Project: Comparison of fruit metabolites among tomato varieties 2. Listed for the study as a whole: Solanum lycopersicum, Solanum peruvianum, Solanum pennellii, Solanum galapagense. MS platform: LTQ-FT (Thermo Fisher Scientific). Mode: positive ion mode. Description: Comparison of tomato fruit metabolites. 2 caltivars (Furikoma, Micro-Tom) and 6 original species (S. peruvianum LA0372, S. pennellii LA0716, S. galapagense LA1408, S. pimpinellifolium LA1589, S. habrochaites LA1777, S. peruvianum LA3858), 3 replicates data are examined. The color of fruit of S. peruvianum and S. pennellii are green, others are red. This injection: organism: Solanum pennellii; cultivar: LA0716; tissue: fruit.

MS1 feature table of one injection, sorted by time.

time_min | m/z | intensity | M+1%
16.62 | 276.217 | 4.8e4 | -
16.62 | 469.353 | 1.9e4 | -
16.64 | 811.401 | 1.4e4 | -
16.67 | 293.149 | 1.4e5 | -
16.67 | 490.255 | 1.3e5 | 26
16.67 | 490.248 | 2.4e4 | -
16.67 | 372.213 | 2.3e4 | -
16.70 | 377.041 | 5.0e4 | -
16.70 | 540.612 | 3.1e4 | -
16.70 | 609.291 | 2.4e4 | -
16.70 | 376.042 | 2.4e4 | -
16.70 | 380.028 | 1.3e4 | -
16.70 | 810.432 | 1.1e4 | -
16.72 | 142.097 | 4.8e4 | -
16.75 | 267.188 | 1.2e5 | -
16.75 | 343.102 | 5.3e4 | -
16.77 | 197.680 | 1.3e5 | 42
16.77 | 438.232 | 4.7e4 | -
16.82 | 173.149 | 7.2e4 | -
16.82 | 159.474 | 5.3e4 | -
16.84 | 380.246 | 1.2e5 | -
16.89 | 325.149 | 1.4e5 | -
16.89 | 278.707 | 1.3e5 | -
16.91 | 349.222 | 1.8e5 | -
16.91 | 409.170 | 5.5e4 | -
16.94 | 204.087 | 1.6e5 | -
16.94 | 350.230 | 1.2e5 | -
16.94 | 548.197 | 1.0e5 | -
16.94 | 376.043 | 2.4e4 | -
16.96 | 521.279 | 6.0e4 | -
16.99 | 706.257 | 1.3e5 | 29
16.99 | 1033.346 | 1.2e5 | -
16.99 | 362.145 | 1.0e5 | -
16.99 | 773.216 | 7.3e4 | -
16.99 | 507.172 | 7.0e4 | -
16.99 | 376.034 | 4.5e4 | -
16.99 | 142.098 | 4.4e4 | -
16.99 | 249.206 | 3.7e4 | -
16.99 | 982.473 | 3.2e4 | -
17.02 | 953.395 | 3.9e4 | -
17.13 | 352.228 | 7.1e4 | -
17.13 | 351.125 | 6.2e4 | -
17.15 | 379.039 | 3.7e4 | -
17.18 | 142.098 | 6.2e4 | -
17.18 | 263.113 | 4.1e4 | -
17.23 | 351.202 | 1.5e5 | -
17.23 | 267.189 | 4.6e4 | -
17.23 | 295.139 | 3.4e4 | -
17.23 | 469.354 | 2.1e4 | -
17.23 | 294.264 | 1.9e4 | -
17.25 | 377.042 | 4.7e4 | -
17.25 | 236.184 | 4.3e4 | -
17.25 | 428.218 | 2.9e4 | -
17.28 | 497.313 | 1.5e5 | -
17.28 | 355.102 | 9.1e4 | -
17.28 | 379.039 | 5.1e4 | -
17.28 | 249.663 | 3.2e4 | -
17.28 | 810.899 | 2.7e4 | -
17.30 | 427.717 | 3.2e4 | -
17.30 | 381.036 | 1.5e4 | -
17.32 | 517.156 | 1.2e5 | 22
17.32 | 343.103 | 1.1e5 | -
17.32 | 358.121 | 4.3e4 | -
17.32 | 517.148 | 2.2e4 | -
17.32 | 707.182 | 1.7e4 | -
17.35 | 472.245 | 1.5e5 | 26
17.35 | 534.182 | 4.0e4 | -
17.35 | 472.238 | 2.7e4 | -
17.37 | 374.145 | 7.1e4 | -
17.37 | 357.115 | 5.9e4 | -
17.37 | 202.134 | 3.2e4 | -
17.37 | 203.114 | 2.8e4 | -
17.37 | 472.251 | 1.1e4 | -
17.40 | 713.229 | 8.1e4 | -
17.40 | 202.134 | 6.2e4 | -
17.40 | 965.394 | 2.3e4 | -
17.40 | 541.282 | 1.1e4 | -
17.45 | 161.107 | 8.9e4 | -
17.45 | 1101.699 | 3.7e4 | -
17.45 | 363.214 | 3.1e4 | -
17.45 | 818.414 | 1.2e4 | -
17.45 | 382.029 | 1.1e4 | -
17.48 | 327.108 | 1.1e5 | -
17.48 | 344.134 | 8.3e4 | -
17.48 | 406.164 | 6.8e4 | 25
17.48 | 935.381 | 2.8e4 | -
17.48 | 345.118 | 2.7e4 | -
17.48 | 973.464 | 1.6e4 | -
17.51 | 811.419 | 6.2e4 | -
17.51 | 1118.724 | 1.6e4 | -
17.51 | 143.118 | 1.3e4 | -
17.51 | 252.217 | 1.1e4 | -
17.54 | 408.180 | 1.5e5 | 17
17.54 | 408.175 | 3.0e4 | -
17.54 | 611.287 | 1.8e4 | -
17.54 | 195.088 | 1.4e4 | -
17.54 | 810.434 | 1.1e4 | -
17.57 | 810.917 | 1.5e5 | -
17.57 | 295.139 | 4.0e4 | -
17.57 | 266.233 | 2.2e4 | -
17.57 | 406.207 | 1.8e4 | -
17.57 | 324.207 | 1.3e4 | -
17.59 | 609.270 | 5.6e4 | 38
17.59 | 540.612 | 3.3e4 | 87
17.59 | 609.291 | 2.3e4 | -
17.59 | 198.185 | 1.4e4 | -
17.59 | 209.117 | 1.4e4 | -
17.62 | 654.303 | 1.1e5 | 38
17.62 | 654.290 | 1.6e4 | -
17.65 | 236.184 | 4.4e4 | -
17.65 | 143.118 | 1.3e4 | -
17.67 | 406.165 | 1.0e5 | 19
17.67 | 377.042 | 5.0e4 | -
17.67 | 787.231 | 4.7e4 | -
17.67 | 446.203 | 3.7e4 | -
17.67 | 818.914 | 1.1e4 | -
17.70 | 488.177 | 8.4e4 | -
17.70 | 372.127 | 3.6e4 | -
17.70 | 529.182 | 2.8e4 | -
17.70 | 376.042 | 2.7e4 | -
17.73 | 142.098 | 5.8e4 | -
17.73 | 472.245 | 5.6e4 | -
17.73 | 693.351 | 4.0e4 | -
17.73 | 266.233 | 2.6e4 | -
17.73 | 987.967 | 2.5e4 | -
17.76 | 964.385 | 3.0e4 | -
17.76 | 731.181 | 2.4e4 | -
17.76 | 274.165 | 1.6e4 | -
17.78 | 726.226 | 1.3e5 | 34
17.78 | 372.130 | 1.0e5 | -
17.78 | 307.093 | 8.1e4 | -
17.78 | 393.059 | 1.7e4 | -
17.81 | 400.161 | 5.1e4 | -
17.81 | 905.223 | 2.3e4 | 77
17.84 | 709.200 | 1.6e5 | 29
17.84 | 1063.299 | 1.1e5 | 55
17.84 | 356.110 | 8.8e4 | -
17.84 | 239.212 | 1.5e4 | -
17.87 | 355.089 | 3.7e4 | -
17.87 | 1417.398 | 2.6e4 | 74
17.87 | 747.157 | 2.6e4 | -
17.87 | 736.161 | 1.9e4 | -
17.87 | 709.183 | 1.9e4 | -
17.87 | 309.998 | 1.2e4 | -
17.89 | 210.160 | 1.3e5 | -
17.89 | 963.381 | 6.0e4 | -
17.89 | 728.174 | 3.6e4 | -
17.89 | 373.133 | 2.4e4 | -
17.92 | 551.124 | 2.3e4 | -
17.92 | 381.036 | 1.9e4 | -
17.95 | 307.177 | 5.9e4 | -
17.95 | 857.419 | 3.8e4 | -
17.95 | 388.255 | 3.2e4 | -
17.95 | 987.465 | 2.3e4 | 64
17.97 | 258.568 | 1.5e4 | -
18.00 | 307.093 | 7.6e4 | -
18.00 | 353.144 | 2.9e4 | -
18.00 | 675.321 | 2.9e4 | -
18.00 | 1102.701 | 2.8e4 | -
18.00 | 387.165 | 2.5e4 | -
18.00 | 207.159 | 1.6e4 | -
18.00 | 403.160 | 1.2e4 | -
18.02 | 379.039 | 4.7e4 | -
18.02 | 374.145 | 3.0e4 | -
18.02 | 294.264 | 2.1e4 | -
18.02 | 381.176 | 2.0e4 | -
18.02 | 810.900 | 1.9e4 | -
18.05 | 249.206 | 3.3e4 | -
18.08 | 236.184 | 4.2e4 | -
18.08 | 195.088 | 1.7e4 | -
18.08 | 810.340 | 1.6e4 | -
18.11 | 610.396 | 7.3e4 | -
18.11 | 330.137 | 4.0e4 | -
18.11 | 609.292 | 2.4e4 | 37
18.11 | 198.185 | 1.6e4 | -
18.11 | 227.128 | 1.4e4 | -
18.13 | 533.776 | 7.9e4 | 47
18.13 | 540.613 | 4.0e4 | 73
18.13 | 266.233 | 2.6e4 | -
18.13 | 469.354 | 1.9e4 | -
18.13 | 382.030 | 1.4e4 | -
18.13 | 309.998 | 1.4e4 | -
18.16 | 472.245 | 1.7e5 | -
18.16 | 389.181 | 9.3e4 | -
18.16 | 227.128 | 4.9e4 | -
18.16 | 406.208 | 2.9e4 | -
18.16 | 472.239 | 2.6e4 | -
18.16 | 389.177 | 1.5e4 | -
18.19 | 818.414 | 1.3e4 | -
18.19 | 252.217 | 1.3e4 | -
18.19 | 609.301 | 1.2e4 | -
18.22 | 1094.685 | 1.5e5 | -
18.22 | 1250.924 | 6.2e4 | -
18.22 | 711.363 | 5.8e4 | 36
18.22 | 1251.068 | 5.5e4 | -
18.22 | 379.039 | 4.8e4 | -
18.22 | 312.229 | 2.0e4 | -
18.22 | 381.036 | 1.4e4 | -
18.22 | 143.118 | 1.3e4 | -
18.25 | 1094.435 | 1.2e5 | 66
18.25 | 1094.810 | 1.1e5 | -
18.25 | 295.176 | 3.0e4 | -
18.25 | 1250.352 | 2.9e4 | -
18.25 | 1094.059 | 1.9e4 | 99
18.25 | 1094.524 | 1.9e4 | -
18.25 | 972.940 | 1.7e4 | -
18.25 | 973.163 | 1.6e4 | -
18.29 | 1250.781 | 7.6e4 | 11
18.29 | 142.098 | 5.6e4 | -
18.29 | 1250.495 | 4.9e4 | 33
18.29 | 351.126 | 4.0e4 | -
18.29 | 707.166 | 2.2e4 | -
18.29 | 1094.272 | 2.0e4 | 75
18.29 | 1094.900 | 1.4e4 | -
18.32 | 1094.560 | 1.4e5 | -
18.32 | 1095.060 | 6.1e4 | -
18.32 | 1094.647 | 2.2e4 | -
18.32 | 1251.017 | 1.7e4 | 233
18.32 | 1250.872 | 1.6e4 | 287
18.32 | 1250.583 | 1.4e4 | -
18.35 | 1094.309 | 8.9e4 | 29
18.35 | 1250.638 | 6.4e4 | -
18.35 | 1094.185 | 5.2e4 | 65
18.35 | 266.233 | 2.7e4 | -
18.38 | 488.276 | 1.5e5 | 26
18.38 | 472.238 | 3.7e4 | -
18.38 | 541.282 | 1.6e4 | -
18.38 | 973.054 | 1.6e4 | -
18.38 | 177.168 | 1.3e4 | -
18.41 | 330.174 | 1.6e5 | -
18.41 | 330.138 | 6.1e4 | 15
18.41 | 142.098 | 5.4e4 | -
18.41 | 388.204 | 5.2e4 | -
18.41 | 249.206 | 2.9e4 | -
18.41 | 330.171 | 2.2e4 | -
18.41 | 724.210 | 1.8e4 | -
18.43 | 377.042 | 5.0e4 | -
18.43 | 232.191 | 5.0e4 | -
18.43 | 404.228 | 1.8e4 | -
18.43 | 324.207 | 1.1e4 | -
18.53 | 389.218 | 6.9e4 | -
18.53 | 373.113 | 2.3e4 | -
18.53 | 987.468 | 2.0e4 | 103
18.56 | 372.130 | 1.1e5 | 15
18.56 | 726.227 | 7.2e4 | 28
18.56 | 963.383 | 5.4e4 | 54
18.56 | 225.149 | 3.9e4 | -
18.56 | 697.201 | 3.0e4 | -
18.56 | 207.138 | 2.0e4 | -
18.56 | 758.326 | 1.8e4 | -
18.56 | 376.046 | 1.1e4 | -
18.59 | 355.106 | 1.1e5 | 13
18.59 | 445.135 | 8.9e4 | 20
18.59 | 445.129 | 1.5e4 | -
18.62 | 741.301 | 7.7e4 | -
18.62 | 420.218 | 6.4e4 | 21
18.62 | 373.114 | 6.3e4 | -
18.65 | 404.229 | 5.9e4 | -
18.65 | 806.421 | 3.2e4 | -
18.65 | 374.145 | 1.5e4 | -
18.68 | 271.096 | 6.9e4 | -
18.68 | 330.138 | 5.2e4 | -
18.68 | 308.001 | 1.2e4 | -
18.71 | 236.184 | 4.2e4 | -
18.71 | 705.169 | 1.9e4 | -
18.71 | 1118.728 | 1.5e4 | -
18.71 | 811.401 | 1.2e4 | -
18.74 | 1139.191 | 9.1e4 | -
18.74 | 711.363 | 8.0e4 | 39
18.74 | 276.181 | 7.5e4 | -
18.74 | 1302.074 | 4.3e4 | -
18.74 | 1138.814 | 3.2e4 | 196
18.74 | 380.028 | 1.8e4 | -
18.74 | 1138.688 | 1.7e4 | -
18.77 | 1301.786 | 8.4e4 | -
18.77 | 1139.065 | 7.1e4 | -
18.77 | 1138.940 | 5.8e4 | 127
18.77 | 1301.930 | 5.8e4 | -
18.77 | 1301.645 | 5.4e4 | 24
18.77 | 1139.566 | 4.3e4 | -
18.77 | 1139.690 | 3.7e4 | -
18.77 | 1301.500 | 3.6e4 | -
18.77 | 610.396 | 3.0e4 | -
18.77 | 1066.546 | 2.9e4 | -
18.77 | 266.233 | 2.8e4 | -
18.77 | 235.182 | 2.6e4 | -
18.77 | 1301.364 | 2.4e4 | 120
18.80 | 380.033 | 1.0e5 | 17
18.80 | 609.270 | 5.7e4 | 32
18.80 | 379.039 | 5.6e4 | -
18.80 | 636.293 | 5.0e4 | 41
18.80 | 1302.218 | 3.0e4 | -
18.83 | 142.098 | 6.7e4 | -
18.83 | 540.613 | 4.3e4 | 80
18.83 | 332.153 | 1.5e4 | -
18.83 | 224.186 | 1.4e4 | -
18.83 | 810.937 | 1.1e4 | -
18.86 | 536.228 | 1.2e4 | -
18.88 | 811.420 | 7.3e4 | -
18.88 | 198.185 | 1.4e4 | -
18.91 | 470.167 | 5.6e4 | -
18.95 | 348.685 | 8.4e4 | -
19.02 | 609.300 | 1.9e4 | -
19.05 | 142.098 | 5.9e4 | -
19.05 | 744.238 | 2.2e4 | -
19.16 | 379.039 | 5.5e4 | -
19.16 | 249.206 | 3.2e4 | -
19.16 | 266.233 | 2.8e4 | -
19.16 | 610.274 | 2.4e4 | -
19.16 | 294.264 | 1.9e4 | -
19.16 | 198.185 | 1.5e4 | -
19.18 | 142.098 | 6.5e4 | -
19.18 | 1101.700 | 3.0e4 | -
19.18 | 380.028 | 2.1e4 | -
19.21 | 610.286 | 1.1e5 | -
19.21 | 811.421 | 7.5e4 | -
19.21 | 377.042 | 5.1e4 | -
19.21 | 540.613 | 4.0e4 | -
19.21 | 169.152 | 2.3e4 | -
19.24 | 610.397 | 8.7e4 | 33
19.24 | 592.385 | 8.3e4 | 33
19.24 | 524.771 | 8.1e4 | -
19.24 | 1048.537 | 7.9e4 | 49
19.24 | 376.034 | 5.1e4 | -
19.24 | 811.923 | 2.5e4 | -
19.24 | 381.036 | 1.6e4 | -
19.24 | 198.185 | 1.4e4 | -
19.24 | 541.282 | 1.4e4 | -
19.24 | 376.046 | 1.1e4 | -
19.26 | 533.776 | 1.0e5 | 48
19.26 | 723.824 | 3.9e4 | 82
19.26 | 990.494 | 3.0e4 | -
19.26 | 593.245 | 1.8e4 | -
19.29 | 1066.547 | 7.5e4 | 55
19.29 | 707.183 | 5.1e4 | -
19.29 | 527.159 | 3.4e4 | 29
19.29 | 542.290 | 2.5e4 | -
19.29 | 610.385 | 1.3e4 | -
19.31 | 634.801 | 1.0e5 | 47
19.31 | 812.445 | 9.7e4 | 44
19.31 | 142.098 | 6.4e4 | -
19.31 | 1268.598 | 3.3e4 | -
19.31 | 1118.727 | 1.3e4 | -
19.34 | 304.249 | 1.4e5 | 12
19.34 | 469.355 | 1.5e4 | -
19.34 | 810.436 | 1.1e4 | -
19.37 | 380.033 | 1.0e5 | -
19.37 | 377.042 | 5.4e4 | 10
19.37 | 236.184 | 5.3e4 | -
19.37 | 540.948 | 3.8e4 | -
19.37 | 249.206 | 3.3e4 | -
19.37 | 258.124 | 1.2e4 | -
19.37 | 143.118 | 1.1e4 | -
19.39 | 654.303 | 1.5e5 | -
19.39 | 420.218 | 3.9e4 | -
19.39 | 654.290 | 2.3e4 | -
19.39 | 198.185 | 1.2e4 | -
19.39 | 1147.143 | 1.1e4 | -
19.42 | 642.798 | 1.0e5 | 57
19.42 | 1284.590 | 4.6e4 | 65
19.42 | 810.900 | 2.5e4 | -
19.45 | 609.270 | 5.5e4 | -
19.48 | 594.391 | 1.0e5 | -
19.51 | 1271.623 | 1.8e5 | -
19.51 | 525.770 | 1.6e5 | -
19.51 | 522.629 | 1.4e5 | -
19.51 | 534.294 | 1.4e5 | 95
19.51 | 814.442 | 2.4e4 | -
19.54 | 142.097 | 7.6e4 | -
19.54 | 236.184 | 3.6e4 | -
19.54 | 611.288 | 1.9e4 | -
19.57 | 1066.554 | 1.8e5 | -
19.61 | 592.387 | 1.2e5 | -
19.61 | 380.034 | 7.5e4 | -
19.64 | 610.290 | 9.1e4 | -
19.64 | 609.299 | 1.7e4 | -
19.67 | 142.098 | 8.6e4 | -
19.67 | 669.410 | 5.6e4 | -
19.71 | 666.391 | 1.4e5 | -
19.71 | 339.110 | 1.2e5 | -
19.74 | 562.771 | 4.4e4 | -
19.78 | 295.104 | 1.7e5 | -
19.78 | 613.403 | 1.3e5 | -
19.78 | 613.413 | 1.2e5 | -
19.78 | 594.389 | 9.6e4 | -
19.78 | 524.772 | 6.4e4 | 79
19.78 | 457.167 | 4.1e4 | -
19.81 | 432.352 | 9.0e4 | -
19.81 | 774.479 | 6.3e4 | -
19.81 | 619.204 | 2.9e4 | -
19.85 | 1048.552 | 1.3e5 | -
19.88 | 1124.576 | 1.6e5 | 56
19.88 | 571.285 | 1.2e5 | -
19.88 | 810.413 | 2.5e4 | -
19.88 | 610.261 | 2.1e4 | -
19.91 | 744.715 | 1.4e5 | 75
19.91 | 526.278 | 9.8e4 | -
19.91 | 325.115 | 8.4e4 | -
19.91 | 473.754 | 7.2e4 | -
19.91 | 490.353 | 7.0e4 | -
